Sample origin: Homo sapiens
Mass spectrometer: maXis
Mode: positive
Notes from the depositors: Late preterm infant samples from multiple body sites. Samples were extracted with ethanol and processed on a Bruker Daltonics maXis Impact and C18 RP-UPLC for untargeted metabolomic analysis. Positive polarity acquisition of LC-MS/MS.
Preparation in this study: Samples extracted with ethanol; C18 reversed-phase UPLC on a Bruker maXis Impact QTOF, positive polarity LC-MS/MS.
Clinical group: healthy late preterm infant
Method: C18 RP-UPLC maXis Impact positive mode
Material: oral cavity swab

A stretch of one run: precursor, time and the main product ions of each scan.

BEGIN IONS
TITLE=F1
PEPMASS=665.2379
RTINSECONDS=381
351.120 999
337.104 541
352.123 195
338.108 108
371.209 47
369.194 37
353.125 30
335.217 20
END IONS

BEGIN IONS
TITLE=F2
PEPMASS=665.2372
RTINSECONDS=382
351.120 999
337.105 757
352.124 184
338.108 148
353.127 31
371.209 24
339.112 24
END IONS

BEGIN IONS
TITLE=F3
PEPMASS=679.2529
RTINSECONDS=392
365.136 999
337.106 570
366.140 270
338.107 99
367.142 42
677.431 22
END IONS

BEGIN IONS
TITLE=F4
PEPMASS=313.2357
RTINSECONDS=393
149.060 999
105.034 399
313.236 117
150.062 67
125.059 35
106.037 26
END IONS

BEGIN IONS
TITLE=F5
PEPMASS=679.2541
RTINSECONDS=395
337.105 999
365.137 615
338.109 194
366.140 146
335.189 45
353.201 39
339.112 30
659.329 30
677.338 23
END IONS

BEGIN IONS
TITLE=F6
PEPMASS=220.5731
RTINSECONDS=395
215.024 999
105.035 744
197.012 651
179.002 311
150.984 165
95.051 158
160.993 131
77.041 96
106.038 80
117.001 68
216.025 57
168.997 53
199.048 36
END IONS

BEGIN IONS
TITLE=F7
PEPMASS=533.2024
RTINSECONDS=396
503.139 999
105.034 897
362.128 778
163.076 776
504.142 347
215.023 115
521.147 115
363.131 102
399.111 99
164.079 86
197.012 74
106.037 73
505.145 64
179.001 47
522.151 41
359.079 40
341.072 28
301.109 26
400.113 21
507.136 20
END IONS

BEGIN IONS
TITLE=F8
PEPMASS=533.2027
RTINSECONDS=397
105.034 999
503.139 916
163.076 755
362.129 718
504.143 317
215.023 139
521.149 111
399.114 104
164.079 92
363.131 78
106.038 77
197.012 69
505.143 64
179.001 50
359.081 48
341.071 33
522.151 30
531.350 28
400.115 27
503.057 25
160.992 23
319.049 22
301.109 22
149.060 20
END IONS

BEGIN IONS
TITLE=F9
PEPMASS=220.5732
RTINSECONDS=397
215.023 999
197.013 799
105.036 777
179.003 338
95.050 172
160.992 169
150.984 123
77.040 101
216.022 91
198.016 75
168.995 73
106.041 65
116.998 52
END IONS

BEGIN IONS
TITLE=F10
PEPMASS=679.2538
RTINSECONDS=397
337.105 999
365.136 610
338.109 219
366.140 135
339.110 29
END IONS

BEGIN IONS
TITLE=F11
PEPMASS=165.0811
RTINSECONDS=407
105.035 999
95.050 346
77.040 229
106.040 116
96.052 33
78.043 24
END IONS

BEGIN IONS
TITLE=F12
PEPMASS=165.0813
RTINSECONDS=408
105.035 999
95.050 339
77.040 234
106.038 148
96.053 39
END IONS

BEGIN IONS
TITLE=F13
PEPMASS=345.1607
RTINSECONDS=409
105.034 999
163.076 959
164.079 116
106.037 85
END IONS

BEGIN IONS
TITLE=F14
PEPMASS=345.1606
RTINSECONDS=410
105.034 999
163.076 957
164.079 112
106.037 89
END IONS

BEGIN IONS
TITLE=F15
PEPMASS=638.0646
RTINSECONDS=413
337.207 999
355.218 376
338.211 233
133.087 225
319.195 141
247.207 140
89.061 138
177.112 120
451.232 97
356.221 94
291.233 93
144.077 90
407.207 89
337.106 84
373.229 81
166.091 79
365.138 52
188.105 52
636.375 50
121.065 49
124.081 47
147.082 44
495.257 43
339.213 41
320.200 40
221.141 36
165.093 32
539.285 32
131.070 31
102.068 30
363.181 30
452.235 30
87.046 28
175.098 27
635.430 27
END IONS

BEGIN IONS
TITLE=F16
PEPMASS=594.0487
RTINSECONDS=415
133.090 999
89.062 705
177.117 691
247.211 516
121.068 439
451.242 352
291.238 321
407.213 317
144.080 294
495.267 253
166.096 222
165.095 219
147.084 216
592.367 210
102.071 165
363.187 147
124.085 142
248.214 141
85.103 125
188.108 125
251.086 118
221.143 117
163.116 110
539.294 110
END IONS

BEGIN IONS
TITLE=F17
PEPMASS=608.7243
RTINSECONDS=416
605.439 999
606.443 567
133.089 242
177.116 134
247.209 124
89.062 123
451.240 106
407.214 98
291.238 73
144.080 68
495.265 65
121.068 65
188.110 59
363.184 56
242.289 51
221.143 49
147.085 46
166.097 44
102.071 42
149.100 40
251.082 40
165.095 35
210.124 31
427.372 31
87.046 28
408.217 27
207.056 27
END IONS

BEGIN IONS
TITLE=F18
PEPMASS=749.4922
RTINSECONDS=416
749.484 999
133.092 159
247.216 93
746.474 86
746.980 85
291.245 75
177.119 73
89.064 70
747.484 51
166.097 47
144.084 43
451.250 39
407.222 36
121.070 28
188.111 27
221.148 26
147.087 25
495.279 24
165.098 22
124.086 22
102.073 20
155.106 18
248.219 18
210.126 17
87.048 17
146.101 16
134.095 15
363.193 14
292.249 14
85.105 12
175.104 11
131.075 11
273.232 11
209.126 10
311.215 10
149.102 10
END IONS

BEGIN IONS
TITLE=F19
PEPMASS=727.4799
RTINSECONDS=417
727.470 999
133.092 149
724.461 88
247.217 87
177.120 75
724.965 74
89.064 74
291.245 74
144.084 49
725.468 42
451.249 38
121.070 37
166.098 36
407.221 32
165.098 30
495.279 26
147.087 23
221.148 23
124.086 22
188.112 20
102.072 18
292.247 18
248.220 17
155.106 16
87.049 16
210.126 15
146.101 15
725.972 14
131.076 13
85.105 13
232.140 12
209.127 12
363.195 11
149.102 11
134.095 11
117.096 10
END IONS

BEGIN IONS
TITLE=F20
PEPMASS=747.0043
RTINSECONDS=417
133.092 999
247.216 637
177.120 571
291.245 519
89.064 505
166.098 264
144.084 249
121.070 218
451.249 207
407.223 187
221.148 174
188.113 173
495.279 168
124.086 162
165.098 147
147.087 136
102.073 124
248.221 120
210.125 120
87.048 119
292.248 115
175.104 96
131.076 92
146.100 86
155.106 86
85.106 85
273.233 76
483.386 75
232.142 74
363.191 72
163.119 68
209.127 67
117.096 64
134.096 62
149.102 60
452.257 56
END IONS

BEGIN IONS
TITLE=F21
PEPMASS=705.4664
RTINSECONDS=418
705.459 999
133.092 120
702.450 105
247.218 84
702.953 81
89.064 72
177.121 66
291.246 51
365.153 43
703.455 41
121.071 38
144.084 38
451.253 35
407.225 30
166.099 30
147.088 25
495.281 25
165.099 24
124.087 20
188.112 18
248.221 17
221.150 17
87.049 17
102.073 16
703.953 15
155.107 14
292.249 13
146.101 13
85.106 13
363.195 11
539.307 10
210.127 10
134.096 10
149.103 10
131.077 9
71.091 9
END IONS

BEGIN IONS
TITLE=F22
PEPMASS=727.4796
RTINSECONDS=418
727.473 999
133.092 131
724.465 87
247.218 83
724.966 80
177.121 68
291.246 65
89.065 59
166.099 42
725.472 42
144.084 41
451.254 36
121.071 31
407.225 30
495.281 24
188.112 23
165.099 23
221.149 22
147.087 21
248.221 16
124.088 16
102.073 16
292.250 14
725.968 14
155.107 14
149.103 13
363.195 13
87.049 13
85.105 12
210.128 12
134.097 11
146.102 10
131.076 10
175.105 9
232.143 9
283.189 8
END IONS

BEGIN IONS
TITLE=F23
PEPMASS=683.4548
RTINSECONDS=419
683.445 999
680.436 121
133.093 120
680.938 80
247.217 78
89.065 64
177.121 53
291.246 48
681.440 46
121.071 36
451.253 32
144.084 32
407.224 26
166.099 26
495.281 23
165.100 21
124.087 20
221.149 19
147.088 19
102.073 17
248.221 16
188.113 15
366.160 13
365.154 13
681.940 12
146.102 11
155.107 11
210.129 11
363.194 10
149.103 10
87.048 10
85.107 10
131.077 9
292.249 9
134.096 9
539.310 8
END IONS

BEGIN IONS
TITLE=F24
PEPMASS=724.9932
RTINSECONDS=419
133.092 999
247.217 659
89.065 582
177.121 573
291.246 549
144.084 364
166.098 335
451.252 285
147.087 211
121.071 210
407.223 178
165.099 170
188.113 169
221.150 160
495.282 154
102.073 131
248.220 120
155.106 115
87.049 115
124.087 105
149.102 102
232.142 102
292.249 97
85.106 97
175.105 90
131.076 87
721.511 85
423.219 84
363.196 83
210.127 83
254.158 83
722.518 74
365.155 73
178.124 69
539.309 68
134.095 66
END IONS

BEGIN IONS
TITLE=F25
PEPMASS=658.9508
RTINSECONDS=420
133.092 999
247.217 729
177.121 568
89.065 555
291.246 510
121.071 348
144.084 329
166.099 246
407.226 215
451.252 213
147.088 204
165.100 196
495.280 181
188.113 164
124.087 146
102.073 130
221.149 123
292.250 106
155.107 102
209.128 99
87.050 96
210.128 95
149.104 94
131.077 92
85.107 88
175.106 86
363.195 81
539.310 81
163.120 79
71.091 72
248.221 72
END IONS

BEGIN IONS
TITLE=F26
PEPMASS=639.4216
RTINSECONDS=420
639.416 999
636.407 147
636.909 103
133.092 103
247.218 70
89.064 52
177.120 51
637.410 48
291.247 40
121.071 37
407.223 30
451.253 29
166.099 26
144.084 26
147.087 21
495.280 19
165.099 18
124.087 16
102.073 15
188.113 14
221.150 14
637.912 13
248.222 12
149.103 12
85.105 10
146.101 9
363.197 9
452.257 8
292.250 8
614.390 8
155.108 8
80.059 8
131.077 8
END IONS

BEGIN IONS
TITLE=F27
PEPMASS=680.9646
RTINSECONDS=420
365.154 999
133.092 724
247.218 505
337.121 443
177.121 392
291.245 360
89.065 345
121.071 238
144.084 207
366.158 191
166.098 180
451.253 168
407.223 158
147.088 136
165.100 135
248.221 128
188.112 121
495.279 101
102.073 99
221.148 90
677.483 83
338.124 83
149.103 82
87.048 81
363.194 73
131.077 63
175.104 62
124.088 58
155.107 55
292.252 55
232.142 55
85.106 53
452.256 52
210.128 52
341.282 52
539.312 51
END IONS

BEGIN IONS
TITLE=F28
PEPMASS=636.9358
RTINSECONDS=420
133.092 999
247.218 786
89.064 574
177.121 556
291.246 508
121.071 438
451.252 352
144.084 309
407.224 222
166.099 203
165.099 196
147.087 186
495.280 172
124.087 169
102.074 138
85.106 134
149.103 127
633.448 126
248.222 124
221.149 120
188.112 115
131.077 107
292.249 104
155.106 100
363.195 94
87.049 93
71.090 89
337.120 85
634.451 82
210.128 81
END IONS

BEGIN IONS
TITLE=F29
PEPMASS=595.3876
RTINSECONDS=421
595.385 999
592.376 161
592.877 112
133.092 96
89.064 64
247.217 61
593.379 53
177.120 45
121.069 40
291.245 34
451.251 28
144.084 26
407.223 25
147.087 24
165.099 20
124.086 19
495.278 17
85.106 15
166.098 14
102.073 13
248.219 13
149.103 13
593.881 12
87.049 11
221.147 11
188.113 11
135.086 10
363.195 10
71.090 9
452.256 8
END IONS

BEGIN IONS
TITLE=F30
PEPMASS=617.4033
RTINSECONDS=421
617.398 999
614.388 142
614.891 92
133.092 86
319.238 65
247.216 57
89.064 50
615.394 49
177.119 46
121.070 38
451.250 27
166.098 26
407.223 26
291.244 25
144.084 25
540.029 23
147.087 22
165.099 19
495.278 19
102.072 16
320.241 16
188.111 16
615.898 15
558.042 13
478.009 13
124.086 13
363.193 12
248.219 12
221.148 11
85.106 9
135.086 9
87.048 9
210.126 9
163.118 9
END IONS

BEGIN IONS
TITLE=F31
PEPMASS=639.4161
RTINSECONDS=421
639.413 999
636.405 139
636.907 96
133.091 82
89.064 51
637.407 47
177.120 42
247.216 40
291.245 38
121.070 37
144.083 30
407.222 27
451.249 27
166.098 24
165.098 23
495.279 19
147.088 15
363.196 12
102.072 12
124.086 12
149.102 12
637.908 12
248.220 11
163.118 11
221.150 9
87.048 8
188.109 8
539.313 8
135.085 8
408.227 8
210.127 8
END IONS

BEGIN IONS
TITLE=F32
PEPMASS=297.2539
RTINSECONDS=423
169.129 999
95.090 381
81.073 288
155.149 264
109.105 214
135.122 150
93.074 142
79.058 107
170.132 93
107.090 81
67.057 72
279.240 71
127.118 58
121.105 57
91.058 50
133.106 49
137.138 46
149.138 44
123.122 43
105.074 43
169.164 43
113.065 41
181.168 40
131.092 39
251.246 38
119.089 36
261.234 34
153.135 33
127.080 33
83.054 31
69.073 30
83.090 30
173.140 30
161.142 29
163.157 29
179.149 28
END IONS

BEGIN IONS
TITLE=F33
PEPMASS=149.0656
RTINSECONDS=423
105.039 999
77.042 278
95.053 271
106.042 98
149.064 86
78.045 47
END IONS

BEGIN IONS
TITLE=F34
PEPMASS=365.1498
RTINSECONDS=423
365.150 999
149.066 118
105.037 98
215.028 83
197.022 67
243.109 67
89.064 55
END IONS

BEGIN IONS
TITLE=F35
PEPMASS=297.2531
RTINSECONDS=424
183.144 999
95.089 363
169.128 318
169.165 297
81.074 222
109.105 189
251.246 163
184.148 135
121.106 108
93.073 102
135.122 88
79.058 81
155.148 76
107.090 72
170.132 48
141.131 46
83.089 42
96.092 39
127.116 39
123.121 37
153.132 37
279.243 36
113.063 35
131.090 35
139.118 35
91.059 34
67.058 33
97.069 32
151.154 30
233.234 30
170.166 28
252.249 28
83.054 25
149.136 24
149.102 24
215.029 24
END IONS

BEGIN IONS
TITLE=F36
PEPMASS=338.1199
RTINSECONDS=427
338.120 999
273.113 633
335.201 594
105.038 509
163.080 371
183.145 307
135.119 273
215.030 270
205.092 267
149.064 248
197.018 219
END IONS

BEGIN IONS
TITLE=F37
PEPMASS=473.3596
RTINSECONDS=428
473.361 999
427.335 56
381.331 33
428.341 28
89.064 17
371.225 14
133.089 14
382.328 13
340.284 12
105.039 12
471.305 10
353.209 8
339.279 7
471.824 7
409.318 7
149.066 6
215.154 6
325.263 6
261.114 6
341.293 6
121.070 5
377.228 5
247.212 5
163.079 5
243.184 5
END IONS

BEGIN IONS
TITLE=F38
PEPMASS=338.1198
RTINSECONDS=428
338.118 999
277.105 379
95.091 289
163.080 271
215.031 217
81.072 211
105.037 187
255.100 187
251.088 180
273.105 176
END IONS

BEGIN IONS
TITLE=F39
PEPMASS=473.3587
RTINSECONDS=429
473.362 999
89.063 40
427.336 34
133.091 29
381.328 25
177.119 24
471.340 18
471.310 12
233.080 12
339.281 11
105.037 11
251.085 11
450.302 10
221.050 9
428.342 8
207.063 8
149.065 8
261.120 8
85.103 8
371.223 7
429.342 7
113.064 7
247.214 7
340.288 7
END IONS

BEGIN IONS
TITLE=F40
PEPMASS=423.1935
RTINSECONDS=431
423.193 999
301.150 385
420.295 264
371.224 194
353.213 132
421.296 90
302.154 52
180.997 50
372.226 41
133.091 36
152.999 31
89.063 30
301.104 23
335.199 21
277.109 19
173.136 16
163.082 15
354.219 14
163.037 14
END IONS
